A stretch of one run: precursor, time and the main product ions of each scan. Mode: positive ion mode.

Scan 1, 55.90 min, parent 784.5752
strong (>30%): 725.5656 724.6790
medium (5-30%): 723.9265 601.6420 600.6532 184.0610
weak (<5%): 599.6932

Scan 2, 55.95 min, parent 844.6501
strong (>30%): 184.0732
medium (5-30%): 785.5398 661.5412 146.9812
weak (<5%): 639.5572 551.7251 535.0964 465.3569 220.1864 207.0878 105.8951

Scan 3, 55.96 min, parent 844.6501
strong (>30%): 786.6556 785.6096
medium (5-30%): 784.6149 661.6617 659.5576 184.0448
weak (<5%): 826.5500 703.7285 660.4235

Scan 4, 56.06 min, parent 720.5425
strong (>30%): 579.5617
medium (5-30%): 578.6042 577.6133 183.9654
weak (<5%): 185.0000

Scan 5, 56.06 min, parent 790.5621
strong (>30%): 186.0775 185.0769 184.0733
medium (5-30%): 731.4991 187.0812
weak (<5%): 607.5025 146.9819 124.9996

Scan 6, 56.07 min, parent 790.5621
strong (>30%): 731.5630 605.6818 184.0257
medium (5-30%): 186.0214 185.0133
weak (<5%): 747.6974 649.6193 607.6439 187.0528

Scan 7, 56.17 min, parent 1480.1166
strong (>30%): 762.6155 761.7040 760.6943 732.6941 720.7601 719.6344 718.6564 692.8402
medium (5-30%): 1421.2520 945.6523 931.7167 903.6576 787.6439 786.7820 776.7187 775.7104 774.6827 748.7163 746.7184 745.8887 735.8975 734.8566 733.8123 694.6924 693.7467
weak (<5%): 1334.1224 1332.8755 1163.0775 944.6097 915.7795 886.6978 801.7001 750.6018 749.6019 696.3669 483.4369

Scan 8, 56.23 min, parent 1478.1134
strong (>30%): 760.7040 718.6884
medium (5-30%): 1419.3506 943.9105 786.7162 774.6425 732.8016 706.7687 692.7849 692.1290
weak (<5%): 969.9015 803.7841 788.7636 762.8596 761.4560 746.7858 744.7916 734.7122 717.6814 716.5492

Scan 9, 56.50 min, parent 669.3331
strong (>30%): 652.2128 295.2756
medium (5-30%): 340.0018 277.3231
weak (<5%): 652.9380 650.6159

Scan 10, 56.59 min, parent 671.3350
strong (>30%): 654.2844 297.3232 295.3025
medium (5-30%): 655.2986 652.3616 342.1010 341.1085 340.0550
weak (<5%): 252.2167 151.1006

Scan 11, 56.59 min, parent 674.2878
strong (>30%): 674.2896 311.2580
medium (5-30%): 648.1489 624.2764 581.4562 364.2636 342.1210 292.3016 273.7324 268.2427 135.1226 126.9459 110.8451 104.0126

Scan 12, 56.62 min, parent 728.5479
strong (>30%): 366.2599 365.2941 364.3099
medium (5-30%): 710.6245 709.7044 587.6122 363.3246
weak (<5%): 669.5283 391.3262 390.3108 267.2496 266.2476

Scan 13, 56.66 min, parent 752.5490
strong (>30%): 734.6390 611.5974 394.3201 393.3157 392.3322 365.2847 364.2892
medium (5-30%): 733.6382 391.3502 390.2996 389.3680 388.3238 387.3027 366.2935 361.2778 360.2739 359.2692
weak (<5%): 693.5458 627.6364 363.3381 294.2793 267.2538 266.2598

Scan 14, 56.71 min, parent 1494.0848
strong (>30%): 760.6857 734.6677 733.6732 732.6786
medium (5-30%): 943.8231 917.8218 916.7922 787.7952 786.7239 774.6736 768.6926 762.7522 761.6766 759.9020 748.6490 747.7346 746.8000
weak (<5%): 1494.0936 1435.2106 944.7354 845.8488 775.5786 750.6036 745.7162 744.7194 735.6717 726.6284 719.7839 707.5782 706.9487 705.6841 627.6240

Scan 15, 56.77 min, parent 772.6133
strong (>30%): 729.5598 184.0168
medium (5-30%): 649.5949 631.5950 184.9731
weak (<5%): 712.6018 630.7452 629.6293 414.2907 185.9859

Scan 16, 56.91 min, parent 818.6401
strong (>30%): 759.6060 677.5468 633.6528
medium (5-30%): 775.5725 758.9432 183.9914
weak (<5%): 760.6219 635.5835 619.7197 613.6766

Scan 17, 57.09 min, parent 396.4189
strong (>30%): 379.3840 378.4331
medium (5-30%): 387.8835 361.4258 360.2932 355.2939 350.2254 341.0959 335.2709 326.3850 325.3943 310.3546 306.3378 295.2241 246.2930 210.2269 172.9843 153.0215 123.1316 109.0099 97.1118 91.1094
weak (<5%): 352.4013 338.3652 300.3686 270.2675 269.2579 268.3158 267.2670 223.2665 213.2094 149.0213 140.1693 137.0925 126.0998 123.9107

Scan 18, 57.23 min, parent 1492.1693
strong (>30%): 774.6779 718.6793
medium (5-30%): 957.7988 788.8003 744.7036 732.6572
weak (<5%): 1433.2581 901.7058 748.7610 746.7870 745.7128

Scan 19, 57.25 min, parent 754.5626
strong (>30%): 695.5885 613.6480 392.3206 391.3344 390.3239 365.2961 364.3082
medium (5-30%): 736.6680 711.5752 612.6875 389.3250 366.3071 363.3679
weak (<5%): 735.8068 694.6520 611.6010 571.4747 267.2901

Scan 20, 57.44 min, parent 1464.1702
strong (>30%): 744.6243 720.6351
medium (5-30%): 1405.1400 927.6213 903.6753 758.6499 746.7070 745.6180 734.6498 719.6677 718.6466
weak (<5%): 759.6340

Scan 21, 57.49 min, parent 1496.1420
strong (>30%): 776.6926 775.7085 774.7539 722.7744 721.6798 720.7536
medium (5-30%): 1436.2385 1124.4027 958.9153 790.7650 789.7574 788.7770 747.7001 735.6104 734.6434
weak (<5%): 1437.2697 1350.0135 1136.5559 1135.6232 959.8390 957.8440 905.8962 904.8223 820.9154 751.6870 749.6744 748.7236 742.6984 736.7176 719.6787

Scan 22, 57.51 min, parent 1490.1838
strong (>30%): 746.6741 745.6802 744.6879
medium (5-30%): 928.7380 927.7528 770.7976 760.7213 759.6850 758.7104 720.6653
weak (<5%): 1431.2170 1430.1667 929.8345

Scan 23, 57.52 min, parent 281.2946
strong (>30%): 265.2928 247.2741
medium (5-30%): 263.3110 156.1938 135.1589
weak (<5%): 248.8136 240.2499 239.2018 226.2291 222.2223 207.2571 194.0714 179.1841 153.8746 139.1118 137.0771 123.1373 111.0461 107.0083 95.8607

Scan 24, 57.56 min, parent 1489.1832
strong (>30%): 745.6762 744.6851
medium (5-30%): 927.7001 759.7010 758.7013
weak (<5%): 1430.2759 928.7842

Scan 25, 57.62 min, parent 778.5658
strong (>30%): 760.5994 394.2886 393.2984 392.2888 390.2848 386.2814
medium (5-30%): 759.6017 389.3082 387.2925 385.2798 183.9346
weak (<5%): 734.5752 637.6547 295.3455 294.3526 184.9743

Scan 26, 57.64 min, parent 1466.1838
strong (>30%): 746.6776 720.6867
medium (5-30%): 1407.1586 929.7327 903.7657 760.6881 747.6644 745.6825 744.6638 734.6956 722.6692 721.6586 719.9137
weak (<5%): 928.7290 759.6786 748.6748 735.6768 718.6481

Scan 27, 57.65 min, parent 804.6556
strong (>30%): 184.0732
medium (5-30%): 186.0776 185.0769 146.9818 124.9996
weak (<5%): 605.5476 187.0820 120.9658 109.1013 95.0853

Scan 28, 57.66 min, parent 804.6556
strong (>30%): 605.6736
medium (5-30%): 746.7271 745.6373 619.6964 184.0427
weak (<5%): 663.7754 635.7325

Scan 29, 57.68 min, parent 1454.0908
strong (>30%): 752.5938 702.5798 364.2733
medium (5-30%): 974.8933 924.8721 734.6854 720.7643 611.6338 561.6088 389.3075
weak (<5%): 776.7527 751.0228 721.8112 684.6923 512.3352 392.3746 390.2516 339.3004

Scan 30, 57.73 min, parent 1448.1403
strong (>30%): 746.8378
medium (5-30%): 969.0032 745.9697 744.7038 605.7566 604.7131 603.5908
weak (<5%): 870.9216 770.7119 704.7372 703.6083 702.6324

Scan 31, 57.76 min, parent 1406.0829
strong (>30%): 704.6687 703.6129 702.6018 364.2763
medium (5-30%): 926.7979 925.8295 924.6417 685.6646 684.6220 563.5994 562.6309 561.5319 391.2798 365.2642 340.3766 339.3218
weak (<5%): 952.6309 686.4963 629.4865 463.2775 462.3255 366.2514

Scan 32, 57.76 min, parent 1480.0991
strong (>30%): 760.6360 746.6609 734.6434 720.7262
medium (5-30%): 1421.2194 1333.8314 943.7721 903.6683 774.6546 761.8278 748.7301 747.7634 735.7057 733.7882 732.5995 719.6559
weak (<5%): 1421.8806 1419.9525 1335.0643 806.6360 805.6930 762.7413 721.8012

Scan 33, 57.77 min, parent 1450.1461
strong (>30%): 748.7461 747.6543 746.6849
medium (5-30%): 1343.2715 1220.6389 971.0209 970.0750 929.7535 704.5685 703.6500 702.6904 654.5708 630.8712
weak (<5%): 1403.2742 1390.1676 1309.1566 967.2994 929.0419 893.1277 885.6416 774.7100 760.6622 745.6530 744.6329 730.5706 724.5783 720.7968 718.8054 706.4565 629.7008 607.7854 603.1014 591.6368 563.7859

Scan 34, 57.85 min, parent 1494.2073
strong (>30%): 747.7194 746.7213
medium (5-30%): 1434.2043 930.8728 929.7744 761.7378 760.7518 748.8204
weak (<5%): 1435.2000 931.8434 762.8147

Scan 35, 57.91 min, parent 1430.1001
strong (>30%): 950.8014 728.6025 702.5172 390.2344
medium (5-30%): 727.8143 726.5834 710.5717 587.6789 561.6156 364.2071 339.2936
weak (<5%): 725.6895 684.6580 462.3672

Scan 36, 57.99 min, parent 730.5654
strong (>30%): 341.2955 340.2926 339.2892 184.0733
medium (5-30%): 730.5713 392.2831 391.2799 390.2764
weak (<5%): 712.5623 607.2675 516.9661 294.3063 293.3040 292.2986 266.2879 265.2514 149.1318

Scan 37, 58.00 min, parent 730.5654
strong (>30%): 392.2836 391.2901 390.2974
medium (5-30%): 712.6076 711.5490 341.2877 340.2822 339.2982
weak (<5%): 561.6136 183.9724

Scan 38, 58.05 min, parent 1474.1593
strong (>30%): 995.8900 773.5474 772.7034 747.6642
medium (5-30%): 1456.5251 1429.2570 956.2007 770.8575 768.6010 754.6712 746.7791 730.5978 704.6934 703.5511

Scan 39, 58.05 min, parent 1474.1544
strong (>30%): 772.8019 746.6414
medium (5-30%): 1414.2345 1022.9460 994.9601 769.6539 748.8395 606.0039
weak (<5%): 631.9221

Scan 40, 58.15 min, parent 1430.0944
strong (>30%): 952.9218 951.8947 730.5987 729.6171 728.5588 704.6133 703.6313 702.5620 563.5598 390.3359 339.3380
medium (5-30%): 950.9559 710.7338 685.6451 589.6976 588.6298 587.6896 562.6942 561.5436 462.2574 392.3891 391.3505 365.2720 364.3088 340.3415
weak (<5%): 980.8599 977.8894 711.7390 686.6663 464.3931 393.4047 341.3444 292.3460

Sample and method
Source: Homo sapiens
Mass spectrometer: LTQ Orbitrap Velos
Preparation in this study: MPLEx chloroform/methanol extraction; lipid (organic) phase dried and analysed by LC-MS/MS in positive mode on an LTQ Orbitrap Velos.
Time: 7 hours
Treatment: MERS-CoV delta35 mutant infection
Method: lipidomics, positive mode
Material: Calu-3 2B4 cells
Dataset: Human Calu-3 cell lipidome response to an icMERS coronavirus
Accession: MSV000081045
